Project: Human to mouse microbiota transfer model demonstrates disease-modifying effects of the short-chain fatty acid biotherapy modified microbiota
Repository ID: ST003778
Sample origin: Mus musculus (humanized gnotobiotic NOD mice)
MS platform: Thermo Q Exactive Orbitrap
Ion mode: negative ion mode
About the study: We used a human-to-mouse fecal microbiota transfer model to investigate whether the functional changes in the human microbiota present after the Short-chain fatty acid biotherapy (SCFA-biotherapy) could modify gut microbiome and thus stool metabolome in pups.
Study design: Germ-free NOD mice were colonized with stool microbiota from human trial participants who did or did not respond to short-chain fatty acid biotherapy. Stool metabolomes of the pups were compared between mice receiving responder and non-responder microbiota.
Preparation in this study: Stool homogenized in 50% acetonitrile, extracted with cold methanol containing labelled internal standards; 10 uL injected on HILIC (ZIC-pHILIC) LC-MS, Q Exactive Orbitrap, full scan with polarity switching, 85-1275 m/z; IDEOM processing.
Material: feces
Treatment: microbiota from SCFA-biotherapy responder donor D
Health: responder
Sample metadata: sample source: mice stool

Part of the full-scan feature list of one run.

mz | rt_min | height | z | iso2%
242.078 | 14.66 | 4.2e5 | - | -
501.597 | 14.66 | 3.8e5 | - | -
201.060 | 14.66 | 3.5e5 | - | -
202.083 | 14.68 | 1.2e6 | - | -
276.072 | 14.68 | 9.0e5 | - | -
186.051 | 14.68 | 6.3e5 | - | -
271.129 | 14.70 | 4.6e5 | - | -
279.018 | 14.70 | 4.1e5 | - | -
88.040 | 14.71 | 2.2e6 | - | -
311.056 | 14.71 | 9.0e5 | - | -
501.095 | 14.71 | 8.1e5 | - | -
420.133 | 14.71 | 4.6e5 | - | -
302.087 | 14.71 | 4.0e5 | - | -
394.172 | 14.71 | 3.6e5 | - | -
471.183 | 14.71 | 3.3e5 | - | -
375.140 | 14.71 | 3.1e5 | - | -
355.087 | 14.71 | 3.1e5 | - | -
391.135 | 14.73 | 1.1e6 | 1 | -
161.056 | 14.73 | 6.0e5 | - | -
227.104 | 14.73 | 3.5e5 | - | -
277.056 | 14.73 | 3.5e5 | - | -
187.109 | 14.74 | 1.9e6 | - | -
414.126 | 14.74 | 5.8e5 | - | -
299.041 | 14.76 | 1.2e6 | - | -
222.991 | 14.76 | 7.5e5 | - | -
199.061 | 14.76 | 7.2e5 | - | -
360.141 | 14.76 | 5.7e5 | - | -
227.056 | 14.76 | 5.3e5 | - | -
333.728 | 14.76 | 4.9e5 | 3 | -
137.024 | 14.76 | 3.6e5 | - | -
347.121 | 14.76 | 3.5e5 | - | -
324.093 | 14.76 | 3.3e5 | - | -
268.049 | 14.76 | 3.1e5 | - | -
318.082 | 14.77 | 4.5e5 | - | -
272.144 | 14.77 | 3.3e5 | - | -
173.057 | 14.79 | 2.6e6 | - | -
241.035 | 14.79 | 1.1e6 | 1 | -
259.082 | 14.79 | 8.9e5 | - | -
245.078 | 14.80 | 7.0e5 | - | -
312.120 | 14.80 | 6.5e5 | - | -
132.066 | 14.80 | 6.2e5 | - | -
610.094 | 14.80 | 5.7e5 | - | -
232.046 | 14.82 | 2.4e6 | - | -
265.083 | 14.82 | 2.4e6 | - | -
186.026 | 14.82 | 8.1e5 | - | -
208.020 | 14.82 | 5.2e5 | - | -
354.104 | 14.82 | 4.9e5 | - | -
209.045 | 14.82 | 4.7e5 | - | -
416.119 | 14.82 | 3.9e5 | - | -
251.056 | 14.82 | 3.1e5 | - | -
287.077 | 14.83 | 3.1e6 | 1 | -
146.058 | 14.83 | 3.1e6 | - | -
94.980 | 14.83 | 2.5e6 | - | -
146.030 | 14.83 | 1.8e6 | - | -
213.017 | 14.83 | 1.1e6 | - | -
415.183 | 14.83 | 1.0e6 | - | -
335.146 | 14.83 | 7.9e5 | - | -
249.062 | 14.83 | 7.9e5 | - | -
181.014 | 14.83 | 7.7e5 | - | -
337.062 | 14.83 | 7.1e5 | - | -
458.147 | 14.83 | 5.9e5 | - | -
243.018 | 14.83 | 4.9e5 | - | -
300.139 | 14.83 | 4.1e5 | - | -
201.007 | 14.83 | 4.0e5 | - | -
404.167 | 14.83 | 3.1e5 | - | -
146.036 | 14.85 | 2.7e6 | - | -
271.057 | 14.85 | 1.5e6 | - | -
361.124 | 14.85 | 1.1e6 | - | -
290.070 | 14.85 | 1.1e6 | - | -
228.051 | 14.85 | 9.5e5 | - | -
325.035 | 14.85 | 5.5e5 | - | -
287.034 | 14.85 | 5.1e5 | - | -
241.002 | 14.85 | 4.3e5 | - | -
297.146 | 14.85 | 4.2e5 | - | -
92.047 | 14.85 | 3.6e5 | - | -
386.130 | 14.85 | 3.2e5 | - | -
246.061 | 14.86 | 1.6e6 | - | -
300.049 | 14.86 | 1.5e6 | - | -
184.001 | 14.86 | 9.1e5 | - | -
319.066 | 14.86 | 7.8e5 | - | -
257.125 | 14.86 | 7.2e5 | - | -
305.107 | 14.86 | 6.4e5 | - | -
329.110 | 14.86 | 6.3e5 | - | -
204.088 | 14.86 | 4.3e5 | - | -
261.061 | 14.86 | 3.8e5 | - | -
360.092 | 14.86 | 3.7e5 | - | -
451.157 | 14.86 | 3.5e5 | - | -
233.049 | 14.86 | 3.3e5 | - | -
307.053 | 14.88 | 1.3e6 | - | -
293.099 | 14.88 | 9.0e5 | - | -
270.109 | 14.88 | 7.3e5 | - | -
153.055 | 14.88 | 6.5e5 | - | -
453.172 | 14.88 | 4.5e5 | - | -
356.120 | 14.88 | 4.3e5 | - | -
320.098 | 14.88 | 4.2e5 | - | -
364.064 | 14.88 | 3.8e5 | - | -
219.175 | 14.88 | 3.3e5 | - | -
152.059 | 14.89 | 2.3e6 | - | -
147.043 | 14.89 | 1.6e6 | - | -
331.045 | 14.89 | 1.1e6 | - | -
303.071 | 14.89 | 9.1e5 | - | -
330.096 | 14.89 | 7.2e5 | - | -
235.065 | 14.89 | 5.5e5 | - | -
129.019 | 14.89 | 5.4e5 | - | -
231.062 | 14.89 | 5.0e5 | - | -
213.051 | 14.89 | 4.2e5 | - | -
340.126 | 14.89 | 3.5e5 | - | -
272.125 | 14.89 | 3.5e5 | - | -
260.089 | 14.89 | 3.4e5 | - | -
186.053 | 14.89 | 3.4e5 | - | -
146.027 | 14.91 | 2.2e6 | - | -
453.102 | 14.91 | 1.5e6 | - | -
290.088 | 14.91 | 1.1e6 | - | -
184.061 | 14.91 | 6.7e5 | - | -
290.045 | 14.91 | 6.1e5 | - | -
280.093 | 14.91 | 5.9e5 | - | -
356.098 | 14.91 | 5.9e5 | - | -
261.073 | 14.91 | 4.9e5 | - | -
291.071 | 14.91 | 4.7e5 | - | -
132.038 | 14.91 | 3.7e5 | - | -
447.173 | 14.91 | 3.6e5 | - | -
263.040 | 14.91 | 3.6e5 | - | -
187.036 | 14.91 | 3.6e5 | - | -
435.113 | 14.91 | 3.4e5 | - | -
316.067 | 14.91 | 3.3e5 | - | -
488.196 | 14.91 | 3.3e5 | - | -
342.131 | 14.91 | 3.3e5 | - | -
219.061 | 14.91 | 3.2e5 | - | -
247.065 | 14.91 | 3.1e5 | - | -
280.049 | 14.91 | 3.1e5 | - | -
146.055 | 14.92 | 2.6e6 | - | -
224.067 | 14.92 | 2.2e6 | 1 | -
348.091 | 14.92 | 1.9e6 | 1 | -
202.003 | 14.92 | 1.8e6 | - | -
297.083 | 14.92 | 1.7e6 | - | -
146.069 | 14.92 | 1.5e6 | - | -
301.053 | 14.92 | 1.0e6 | - | -
280.105 | 14.92 | 7.3e5 | - | -
310.057 | 14.92 | 4.6e5 | - | -
475.083 | 14.92 | 4.4e5 | - | -
267.051 | 14.92 | 4.0e5 | - | -
216.060 | 14.92 | 3.5e5 | - | -
341.130 | 14.92 | 3.2e5 | - | -
205.035 | 14.92 | 3.1e5 | - | -
150.023 | 14.94 | 1.9e6 | - | -
430.230 | 14.94 | 4.5e5 | - | -
389.167 | 14.94 | 4.1e5 | - | -
323.725 | 14.94 | 3.5e5 | - | -
286.105 | 14.94 | 3.4e5 | - | -
236.023 | 14.95 | 5.6e5 | - | -
461.188 | 14.95 | 5.1e5 | - | -
486.088 | 14.95 | 4.8e5 | - | -
188.045 | 14.95 | 3.7e5 | - | -
347.122 | 14.95 | 3.7e5 | - | -
315.131 | 14.95 | 3.6e5 | - | -
416.119 | 14.95 | 3.2e5 | - | -
146.065 | 14.97 | 2.5e6 | - | -
308.099 | 14.97 | 1.0e6 | - | -
87.008 | 14.97 | 7.9e5 | - | -
355.151 | 14.97 | 7.3e5 | - | -
196.061 | 14.98 | 9.8e5 | - | -
219.051 | 14.98 | 8.1e5 | - | -
347.157 | 14.98 | 5.5e5 | - | -
332.110 | 14.98 | 3.4e5 | - | -
286.058 | 14.98 | 3.2e5 | - | -
296.161 | 14.98 | 3.1e5 | - | -
124.040 | 15.00 | 2.8e6 | 1 | -
273.061 | 15.00 | 1.5e6 | - | -
510.142 | 15.00 | 5.3e5 | - | -
306.119 | 15.00 | 4.8e5 | - | -
240.077 | 15.00 | 4.8e5 | - | -
94.029 | 15.00 | 4.4e5 | - | -
311.098 | 15.00 | 3.7e5 | - | -
327.093 | 15.01 | 2.4e6 | - | -
188.104 | 15.01 | 8.1e5 | - | -
604.171 | 15.01 | 4.9e5 | - | -
486.115 | 15.01 | 4.0e5 | - | -
464.215 | 15.01 | 3.4e5 | - | -
173.045 | 15.01 | 3.3e5 | - | -
332.146 | 15.03 | 9.5e5 | - | -
144.078 | 15.03 | 8.7e5 | - | -
487.176 | 15.03 | 4.5e5 | - | -
248.023 | 15.03 | 4.3e5 | - | -
465.184 | 15.03 | 4.0e5 | - | -
516.154 | 15.03 | 3.8e5 | - | -
271.141 | 15.04 | 2.7e6 | - | -
199.025 | 15.04 | 1.2e6 | - | -
152.072 | 15.04 | 9.8e5 | - | -
173.093 | 15.04 | 5.4e5 | - | -
168.052 | 15.04 | 3.4e5 | - | -
180.059 | 15.06 | 1.3e6 | - | -
141.017 | 15.06 | 1.2e6 | - | -
363.091 | 15.06 | 1.2e6 | - | -
302.055 | 15.06 | 1.1e6 | - | -
262.093 | 15.06 | 7.6e5 | - | -
521.172 | 15.06 | 7.5e5 | - | -
167.044 | 15.06 | 6.6e5 | - | -
127.051 | 15.06 | 6.0e5 | - | -
528.156 | 15.06 | 5.9e5 | - | -
125.024 | 15.06 | 4.5e5 | - | -
